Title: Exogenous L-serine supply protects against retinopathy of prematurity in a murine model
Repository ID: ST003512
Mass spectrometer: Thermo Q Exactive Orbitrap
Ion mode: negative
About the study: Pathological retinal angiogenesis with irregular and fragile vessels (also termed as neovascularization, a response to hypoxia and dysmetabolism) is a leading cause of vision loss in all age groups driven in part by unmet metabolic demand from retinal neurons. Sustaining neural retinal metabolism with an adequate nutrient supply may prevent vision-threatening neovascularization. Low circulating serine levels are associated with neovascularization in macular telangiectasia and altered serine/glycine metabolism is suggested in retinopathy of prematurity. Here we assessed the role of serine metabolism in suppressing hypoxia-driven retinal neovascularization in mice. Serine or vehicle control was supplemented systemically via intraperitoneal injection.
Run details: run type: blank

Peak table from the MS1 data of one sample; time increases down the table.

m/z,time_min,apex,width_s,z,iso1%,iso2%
233.078,2.58,8.7e3,9,-,-,-
267.232,2.60,2.0e4,50,-,-,-
96.984,2.60,1.7e4,77,-,-,-
258.110,2.60,1.2e4,29,-,-,-
207.051,2.60,1.2e4,9,-,-,-
162.053,2.60,9.4e3,7,-,-,-
134.047,2.63,1.3e4,11,-,-,-
257.078,2.63,1.2e4,9,-,-,-
221.878,2.65,1.3e4,9,-,-,-
86.032,2.65,9.3e3,11,-,-,-
83.010,2.67,1.8e4,40,-,-,-
83.043,2.67,9.9e3,16,-,-,-
254.078,2.67,9.9e3,15,-,-,-
263.104,2.71,9.9e3,13,-,-,-
153.077,2.74,1.3e4,8,-,-,-
134.972,2.74,1.1e4,10,-,-,-
91.045,2.74,7.3e3,8,-,-,-
149.034,2.76,2.6e4,15,-,-,-
153.029,2.76,2.4e4,21,-,-,-
136.014,2.76,2.3e4,7,-,-,-
97.003,2.76,2.3e4,25,-,-,-
96.019,2.76,2.2e4,21,-,-,-
195.087,2.76,1.7e4,69,-,-,-
93.019,2.76,1.6e4,75,-,-,-
121.003,2.76,1.5e4,13,-,-,-
132.030,2.76,1.2e4,12,-,-,-
101.034,2.76,1.2e4,11,-,-,-
171.030,2.76,1.1e4,19,-,-,-
194.067,2.76,1.0e4,25,-,-,-
206.103,2.76,1.0e4,11,-,-,-
203.075,2.76,1.0e4,7,-,-,-
94.963,2.78,2.2e4,40,-,-,-
284.125,2.78,1.2e4,8,-,-,-
309.152,2.78,1.2e4,40,-,-,-
215.056,2.78,1.0e4,11,-,-,-
278.178,2.83,3.1e4,7,-,-,-
249.148,2.83,2.1e4,11,-,-,-
217.835,2.83,1.4e4,24,-,-,-
196.971,2.85,1.7e4,42,-,-,-
291.199,2.85,1.5e4,5,-,-,-
178.097,2.85,1.1e4,10,-,-,-
574.924,2.85,1.1e4,10,-,-,-
183.030,2.85,1.0e4,23,-,-,-
112.984,2.85,9.7e3,7,-,-,-
134.046,2.87,2.9e4,11,-,-,-
297.242,2.87,2.6e4,16,-,-,-
82.048,2.87,1.1e4,28,-,-,-
255.306,2.87,9.6e3,19,-,-,-
299.201,2.89,2.4e4,9,-,-,-
301.216,2.89,2.2e4,11,-,-,-
248.958,2.89,1.8e4,13,-,-,-
87.044,2.89,1.7e4,12,-,-,-
313.078,2.89,1.4e4,14,-,-,-
217.966,2.89,1.2e4,6,-,-,-
252.073,2.92,2.5e4,12,-,-,-
447.133,2.92,2.1e4,8,-,-,-
96.934,2.92,1.9e4,11,-,-,-
225.185,2.92,1.7e4,9,-,-,-
204.933,2.92,1.5e4,17,-,-,-
144.047,2.92,1.5e4,6,-,-,-
132.928,2.92,1.5e4,13,-,-,-
176.020,2.95,3.0e4,11,-,-,-
355.167,2.95,3.0e4,11,-,-,-
163.111,2.95,2.9e4,11,-,-,-
240.058,2.95,1.9e4,7,-,-,-
134.863,2.95,1.8e4,58,-,-,-
241.055,2.95,1.6e4,7,-,-,-
271.227,2.98,2.0e4,8,-,-,-
99.001,2.98,1.5e4,7,-,-,-
313.180,2.98,1.0e4,7,-,-,-
906.132,2.98,9.6e3,11,-,-,-
130.930,3.00,3.1e4,28,-,-,-
207.138,3.00,3.0e4,9,-,-,-
467.140,3.00,3.0e4,10,-,-,-
277.001,3.00,2.6e4,19,-,-,-
295.154,3.00,2.1e4,7,-,-,-
223.797,3.00,1.7e4,20,-,-,-
319.154,3.00,1.7e4,9,-,-,-
221.799,3.00,1.5e4,15,-,-,-
69.918,3.00,1.5e4,44,-,-,-
134.865,3.00,1.5e4,16,-,-,-
217.091,3.00,1.5e4,17,-,-,-
143.081,3.00,1.5e4,37,-,-,-
356.170,3.00,1.4e4,8,-,-,-
108.046,3.00,1.3e4,25,-,-,-
574.937,3.00,1.1e4,7,-,-,-
197.153,3.00,9.9e3,9,-,-,-
134.006,3.03,3.0e4,5,-,-,-
246.934,3.03,2.7e4,7,-,-,-
166.977,3.03,2.2e4,8,-,-,-
83.037,3.03,1.8e4,45,-,-,-
195.087,3.03,1.6e4,36,-,-,-
307.154,3.03,1.4e4,10,-,-,-
188.020,3.03,1.4e4,19,-,-,-
353.958,3.03,1.3e4,35,-,-,-
175.098,3.03,1.2e4,9,-,-,-
132.083,3.03,1.1e4,23,-,-,-
906.122,3.03,1.1e4,14,-,-,-
271.954,3.05,2.6e4,8,-,-,-
138.018,3.05,2.1e4,8,-,-,-
111.038,3.05,1.9e4,17,-,-,-
88.490,3.05,1.4e4,21,-,-,-
78.386,3.05,1.2e4,13,-,-,-
100.682,3.05,1.2e4,16,-,-,-
132.030,3.05,1.0e4,19,-,-,-
106.079,3.05,8.3e3,11,-,-,-
187.133,3.07,2.5e4,8,-,-,-
271.094,3.07,1.3e4,10,-,-,-
109.060,3.07,1.3e4,38,-,-,-
629.250,3.07,1.1e4,13,-,-,-
351.979,3.09,1.7e4,7,-,-,-
83.043,3.09,1.2e4,5,-,-,-
94.996,3.12,3.1e4,54,-,-,-
261.048,3.12,2.4e4,7,-,-,-
82.953,3.12,1.1e4,12,-,-,-
154.040,3.12,9.9e3,7,-,-,-
135.019,3.14,3.0e4,12,-,-,-
96.019,3.14,2.3e4,18,-,-,-
85.003,3.14,2.2e4,29,-,-,-
194.056,3.14,2.2e4,10,-,-,-
129.031,3.14,1.7e4,20,-,-,-
173.024,3.14,1.6e4,5,-,-,-
68.995,3.16,3.0e4,8,-,-,-
315.196,3.16,2.2e4,16,-,-,-
173.117,3.16,1.9e4,14,-,-,-
221.884,3.16,1.6e4,85,-,-,-
121.003,3.16,1.4e4,19,-,-,-
574.923,3.16,9.7e3,7,-,-,-
195.066,3.18,3.1e4,24,-,-,-
278.115,3.18,3.0e4,5,-,-,-
109.941,3.18,2.9e4,10,-,-,-
149.071,3.18,2.8e4,29,-,-,-
253.120,3.18,2.2e4,29,-,-,-
194.972,3.18,2.0e4,46,-,-,-
268.094,3.18,2.0e4,26,-,-,-
241.120,3.18,1.8e4,45,-,-,-
208.062,3.18,1.8e4,42,-,-,-
235.974,3.18,1.7e4,52,-,-,-
105.032,3.18,1.7e4,50,-,-,-
254.104,3.18,1.5e4,22,-,-,-
235.073,3.18,1.5e4,29,-,-,-
227.092,3.18,1.4e4,16,-,-,-
191.075,3.18,1.4e4,34,-,-,-
294.110,3.18,1.4e4,10,-,-,-
150.049,3.18,1.4e4,13,-,-,-
125.054,3.18,1.3e4,25,-,-,-
322.861,3.18,1.2e4,5,-,-,-
178.097,3.18,1.2e4,9,-,-,-
162.053,3.18,1.1e4,9,-,-,-
201.096,3.18,9.2e3,7,-,-,-
241.977,3.20,2.9e4,7,-,-,-
220.100,3.20,2.5e4,5,-,-,-
155.106,3.20,1.9e4,7,-,-,-
256.094,3.20,1.9e4,34,-,-,-
217.108,3.20,1.6e4,44,-,-,-
258.920,3.20,1.5e4,44,-,-,-
203.075,3.20,1.5e4,26,-,-,-
251.994,3.20,1.5e4,31,-,-,-
191.106,3.20,1.2e4,21,-,-,-
165.018,3.22,1.8e4,5,-,-,-
320.865,3.22,1.8e4,7,-,-,-
213.148,3.22,1.5e4,9,-,-,-
86.032,3.22,1.1e4,13,-,-,-
221.081,3.25,1.7e4,5,-,-,-
190.080,3.25,1.7e4,63,-,-,-
199.133,3.31,2.3e4,8,-,-,-
159.101,3.31,1.3e4,8,-,-,-
574.938,3.31,1.1e4,9,-,-,-
190.097,3.31,1.1e4,7,-,-,-
94.996,3.33,2.5e4,16,-,-,-
259.094,3.33,1.8e4,47,-,-,-
88.490,3.33,1.6e4,98,-,-,-
135.944,3.33,1.5e4,67,-,-,-
233.983,3.33,1.4e4,37,-,-,-
100.682,3.33,1.4e4,54,-,-,-
85.040,3.33,1.1e4,10,-,-,-
78.385,3.35,1.7e4,10,-,-,-
115.938,3.35,1.3e4,42,-,-,-
204.933,3.35,1.3e4,45,-,-,-
185.065,3.35,1.1e4,8,-,-,-
192.096,3.35,1.0e4,9,-,-,-
87.044,3.38,1.5e4,48,-,-,-
82.048,3.38,9.4e3,9,-,-,-
357.060,3.42,1.3e4,5,-,-,-
120.032,3.42,1.3e4,10,-,-,-
212.833,3.44,2.9e4,21,-,-,-
214.966,3.44,2.3e4,9,-,-,-
127.896,3.44,1.4e4,49,-,-,-
137.026,3.44,1.0e4,20,-,-,-
118.992,3.44,7.6e3,7,-,-,-
214.832,3.46,3.0e4,32,-,-,-
205.831,3.46,2.3e4,17,-,-,-
165.054,3.46,2.0e4,16,-,-,-
198.864,3.46,1.9e4,28,-,-,-
187.107,3.46,1.2e4,20,-,-,-
273.109,3.46,1.2e4,26,-,-,-
396.864,3.46,1.1e4,9,-,-,-
197.993,3.46,1.0e4,18,-,-,-
203.833,3.49,2.5e4,17,-,-,-
199.006,3.49,1.2e4,10,-,-,-
